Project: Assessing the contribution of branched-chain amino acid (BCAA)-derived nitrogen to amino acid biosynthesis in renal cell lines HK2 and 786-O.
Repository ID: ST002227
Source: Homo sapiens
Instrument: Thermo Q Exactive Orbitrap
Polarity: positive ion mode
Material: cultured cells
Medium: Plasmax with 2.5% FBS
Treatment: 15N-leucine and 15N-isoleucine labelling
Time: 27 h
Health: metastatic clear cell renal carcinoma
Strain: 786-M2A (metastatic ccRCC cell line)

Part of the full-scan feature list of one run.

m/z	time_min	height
127.086	15.50	1.6e5
621.692	15.50	9.5e4
237.911	15.50	8.8e4
143.106	15.52	1.1e5
168.123	15.52	8.9e4
131.106	15.54	9.9e4
176.116	15.56	1.7e5
139.050	15.56	1.4e5
711.358	15.56	8.4e4
212.105	15.61	1.5e5
710.075	15.63	1.3e5
98.984	15.65	8.8e5
252.163	15.67	2.9e5
618.071	15.67	1.0e5
136.075	15.69	9.4e5
329.025	15.69	9.0e4
125.096	15.69	8.7e4
238.897	15.73	1.6e5
148.096	15.76	1.0e5
180.044	15.78	8.2e5
252.003	15.78	8.9e4
189.134	15.82	6.7e5
260.879	15.84	1.6e5
619.318	15.84	1.0e5
109.065	15.84	8.7e4
114.055	15.87	8.8e4
332.004	15.89	3.9e5
139.050	15.89	1.3e5
622.190	15.89	1.0e5
706.935	15.91	1.1e5
221.138	15.91	1.0e5
143.010	15.91	9.4e4
90.110	15.93	1.8e5
111.044	15.93	9.0e4
621.567	15.99	1.2e5
706.650	16.01	1.0e5
111.066	16.06	8.6e5
212.086	16.06	1.5e5
167.106	16.06	1.1e5
711.216	16.06	1.1e5
187.144	16.06	9.0e4
176.989	16.08	9.6e4
219.189	16.12	2.4e5
202.180	16.12	2.2e5
196.080	16.12	2.0e5
622.315	16.12	9.4e4
177.054	16.14	3.1e5
707.221	16.14	1.6e5
124.041	16.14	1.3e5
201.159	16.14	9.1e4
203.223	16.16	3.1e5
184.081	16.16	9.4e4
252.996	16.19	7.1e5
256.165	16.19	2.5e5
617.946	16.19	1.7e5
300.201	16.19	1.1e5
327.027	16.19	8.9e4
88.112	16.21	3.8e5
90.104	16.23	2.9e5
618.321	16.23	1.3e5
264.159	16.23	1.2e5
174.992	16.25	3.4e5
212.105	16.25	1.6e5
233.149	16.25	9.1e4
159.065	16.27	1.9e5
348.028	16.27	1.6e5
619.194	16.27	1.4e5
210.169	16.27	1.1e5
88.075	16.29	9.7e5
123.040	16.29	7.3e5
710.931	16.29	1.2e5
236.896	16.29	9.5e4
98.984	16.31	9.4e5
158.081	16.31	1.6e5
280.164	16.31	1.5e5
247.226	16.31	9.6e4
330.007	16.34	1.2e6
130.142	16.34	9.5e4
188.128	16.38	1.2e5
711.073	16.40	1.1e5
344.034	16.42	4.2e5
275.257	16.42	1.3e5
146.081	16.42	1.1e5
132.102	16.44	1.1e5
156.102	16.47	1.0e5
218.110	16.49	1.0e5
619.069	16.55	1.6e5
212.105	16.55	1.3e5
617.820	16.55	1.2e5
326.851	16.55	9.0e4
187.999	16.55	8.7e4
181.122	16.57	9.1e4
332.278	16.59	1.8e5
710.360	16.59	1.5e5
164.066	16.63	7.6e5
346.031	16.63	4.4e5
306.253	16.63	2.4e5
212.084	16.63	1.5e5
710.075	16.63	9.5e4
328.984	16.63	8.7e4
157.028	16.66	2.4e5
617.946	16.66	1.1e5
153.091	16.68	9.1e4
212.063	16.68	8.9e4
125.038	16.70	1.3e5
181.028	16.70	1.2e5
212.105	16.72	1.4e5
170.096	16.72	9.3e4
98.984	16.74	8.4e5
129.127	16.74	1.3e5
223.050	16.74	1.1e5
711.358	16.74	1.1e5
619.195	16.74	8.7e4
261.159	16.74	8.6e4
326.991	16.76	8.6e4
707.362	16.79	8.5e4
141.051	16.81	2.0e5
618.570	16.83	1.8e5
116.002	16.83	1.2e5
136.105	16.83	1.1e5
206.146	16.83	8.8e4
223.096	16.85	2.1e5
374.062	16.85	1.7e5
711.214	16.85	1.4e5
618.445	16.85	8.7e4
149.023	16.89	7.2e5
98.984	16.91	8.3e5
160.180	16.91	2.6e5
182.023	16.94	4.3e5
372.065	16.94	1.8e5
215.164	16.94	1.2e5
177.112	16.94	1.1e5
140.021	16.96	1.5e5
709.789	16.96	9.5e4
124.097	16.96	8.8e4
166.046	17.00	1.3e5
621.443	17.00	1.0e5
249.184	17.00	8.6e4
155.106	17.02	1.1e5
618.072	17.02	9.5e4
388.253	17.02	8.9e4
136.075	17.04	9.9e5
244.154	17.06	8.8e4
112.120	17.08	2.0e5
212.105	17.11	1.4e5
143.039	17.13	3.4e5
98.984	17.19	8.5e5
310.234	17.19	2.3e5
140.997	17.19	1.5e5
215.023	17.19	1.1e5
119.039	17.19	1.1e5
232.040	17.21	1.5e5
250.050	17.23	9.3e5
236.112	17.23	3.8e5
325.176	17.23	1.0e5
335.157	17.23	9.0e4
316.187	17.26	2.2e5
117.091	17.26	2.0e5
98.984	17.28	7.7e5
137.984	17.28	5.8e5
130.966	17.28	1.1e5
228.006	17.28	9.8e4
121.966	17.30	1.3e5
122.006	17.30	9.9e4
179.010	17.30	8.7e4
96.957	17.32	3.0e5
296.051	17.32	2.7e5
208.001	17.32	1.6e5
177.976	17.32	1.3e5
129.138	17.34	9.9e5
215.125	17.34	6.9e5
164.930	17.34	6.8e5
136.950	17.34	6.6e5
203.955	17.34	5.4e5
142.948	17.34	4.5e5
235.080	17.34	3.9e5
132.076	17.34	2.5e5
120.972	17.34	1.4e5
301.140	17.34	1.0e5
243.948	17.34	1.0e5
275.103	17.34	8.6e4
256.058	17.36	5.2e5
166.974	17.36	4.7e5
140.971	17.36	3.3e5
186.944	17.36	2.9e5
253.059	17.36	2.6e5
350.229	17.36	2.4e5
152.948	17.36	2.3e5
236.072	17.36	2.2e5
201.109	17.36	1.4e5
204.922	17.36	1.3e5
220.177	17.36	9.8e4
128.938	17.38	8.5e5
162.929	17.38	7.1e5
226.904	17.38	4.8e5
266.896	17.38	3.4e5
348.877	17.38	1.4e5
332.868	17.38	1.4e5
261.130	17.38	1.0e5
308.885	17.40	9.4e5
